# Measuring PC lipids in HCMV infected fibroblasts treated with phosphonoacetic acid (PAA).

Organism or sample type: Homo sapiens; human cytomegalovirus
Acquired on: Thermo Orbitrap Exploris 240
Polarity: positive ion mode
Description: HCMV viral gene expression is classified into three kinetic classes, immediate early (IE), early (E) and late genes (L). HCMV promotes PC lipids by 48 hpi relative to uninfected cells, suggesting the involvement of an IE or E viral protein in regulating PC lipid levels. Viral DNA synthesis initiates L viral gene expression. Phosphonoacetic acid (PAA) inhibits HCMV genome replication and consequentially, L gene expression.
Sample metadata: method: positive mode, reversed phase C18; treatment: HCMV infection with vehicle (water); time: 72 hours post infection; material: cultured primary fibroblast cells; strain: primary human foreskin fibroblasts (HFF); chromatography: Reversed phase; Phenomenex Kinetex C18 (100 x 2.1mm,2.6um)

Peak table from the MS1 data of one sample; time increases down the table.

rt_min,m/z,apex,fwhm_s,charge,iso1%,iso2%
0.72,513.8424,3.1e5,4,1,18,-
0.72,485.8111,1.9e5,4,1,11,-
0.72,467.8370,1.3e5,4,-,-,-
0.72,453.7847,1.1e5,4,-,-,-
0.72,471.7957,1.0e5,5,-,-,-
0.72,439.8059,7.7e4,5,-,-,-
0.72,470.8118,7.1e4,6,-,-,-
1.49,752.7102,2.6e5,25,-,-,-
1.50,750.7131,2.2e5,25,-,-,-
1.50,239.2248,1.7e5,24,-,-,-
1.50,761.6595,1.7e5,20,-,-,-
1.50,768.6120,8.6e4,21,-,-,-
1.50,751.7489,7.8e4,23,-,-,-
1.50,743.7606,6.9e4,20,-,-,-
1.52,434.6906,9.1e4,27,-,-,-
1.54,749.7518,1.1e5,23,-,-,-
1.55,335.1060,5.8e5,24,-,-,-
1.55,757.6656,3.6e5,21,-,-,-
1.55,762.6209,3.5e5,24,-,-,-
1.55,767.5763,3.1e5,22,-,-,-
1.55,765.5793,2.9e5,22,-,-,-
1.55,764.6181,2.9e5,22,-,-,-
1.55,780.4455,2.9e5,20,1,15,-
1.55,770.5347,2.6e5,25,-,-,-
1.55,956.3185,1.7e5,15,-,-,-
1.55,776.5257,1.6e5,21,-,-,-
1.55,753.6716,1.5e5,19,-,-,-
1.55,958.3153,1.5e5,17,-,-,-
1.55,745.7576,1.4e5,21,-,-,-
1.55,842.3978,1.1e5,20,-,-,-
1.55,1310.0612,1.1e5,18,-,-,-
1.55,960.3127,1.1e5,19,-,-,-
1.55,1295.1951,9.9e4,15,-,-,-
1.55,1290.2408,9.6e4,18,-,-,-
1.55,1016.2738,8.9e4,17,-,-,-
1.55,962.3094,8.2e4,9,-,-,-
1.55,788.4337,7.5e4,21,-,-,-
1.55,550.6078,6.7e4,19,-,-,-
1.55,744.7961,6.7e4,26,-,-,-
1.55,1012.2795,6.4e4,4,-,-,-
1.57,777.4871,3.4e5,19,1,13,76
1.57,760.6239,3.1e5,20,-,-,-
1.57,769.5734,3.0e5,23,-,-,-
1.57,755.6685,2.8e5,23,-,-,-
1.57,774.5287,2.3e5,24,-,-,-
1.57,775.4900,2.3e5,24,-,-,-
1.57,754.7071,2.0e5,25,-,-,-
1.57,766.6149,1.8e5,19,-,-,-
1.57,771.5703,1.7e5,19,-,-,-
1.57,747.7546,1.6e5,19,-,-,-
1.57,778.4485,1.5e5,21,-,-,-
1.57,763.5822,1.5e5,20,-,-,-
1.57,781.4810,1.3e5,20,-,-,-
1.57,768.5378,1.3e5,21,-,-,-
1.57,898.3598,1.3e5,18,-,-,-
1.57,773.4930,1.2e5,22,-,-,-
1.57,900.3567,1.2e5,18,-,-,-
1.57,1296.1557,1.1e5,7,-,-,-
1.57,1300.1513,1.1e5,8,-,-,-
1.57,896.3627,9.6e4,14,-,-,-
1.57,1301.1126,9.1e4,17,-,-,-
1.57,316.7765,8.7e4,25,-,-,-
1.57,838.4040,8.6e4,19,-,-,-
1.57,1283.2872,8.6e4,15,-,-,-
1.57,902.3538,8.3e4,20,-,-,-
1.57,492.6493,8.2e4,27,-,-,-
1.57,1288.2440,7.9e4,21,-,-,-
1.57,1291.2023,7.9e4,17,-,-,-
1.57,1302.1479,7.7e4,19,-,-,-
1.57,778.5223,7.6e4,16,-,-,-
1.57,1285.2848,7.2e4,19,-,-,-
1.57,1314.0557,7.2e4,18,-,-,-
1.57,1299.1165,7.2e4,15,-,-,-
1.57,763.6570,6.4e4,19,-,-,-
1.58,784.4396,2.7e5,21,-,-,-
1.58,759.6625,2.5e5,24,-,-,-
1.58,430.6966,1.5e5,28,-,-,-
1.58,756.7042,1.3e5,22,-,-,-
1.58,748.7161,1.1e5,23,-,-,-
1.58,1298.1537,1.1e5,17,-,-,-
1.58,1293.1979,9.6e4,21,-,-,-
1.58,1286.2466,9.1e4,15,-,-,-
1.58,1305.1061,8.2e4,18,-,-,-
1.58,773.5672,7.6e4,21,-,-,-
1.58,312.7824,7.6e4,26,-,-,-
1.58,1281.2899,6.0e4,23,-,-,-
1.60,772.5317,2.8e5,25,-,-,-
1.60,758.6271,1.9e5,20,-,-,-
1.60,220.1180,1.7e5,20,-,-,-
1.60,258.8177,1.5e5,26,-,-,-
1.60,374.7351,1.4e5,27,-,-,-
1.60,840.4012,1.2e5,20,-,-,-
1.60,488.6552,1.1e5,28,-,-,-
1.60,1304.0699,7.9e4,15,-,-,-
1.60,1018.2707,7.6e4,11,-,-,-
1.60,742.7994,7.5e4,26,-,-,-
1.60,694.5063,6.4e4,8,-,-,-
1.62,782.4424,3.3e5,24,-,-,-
1.62,256.8207,2.4e5,28,-,-,-
1.62,786.4367,1.6e5,21,-,-,-
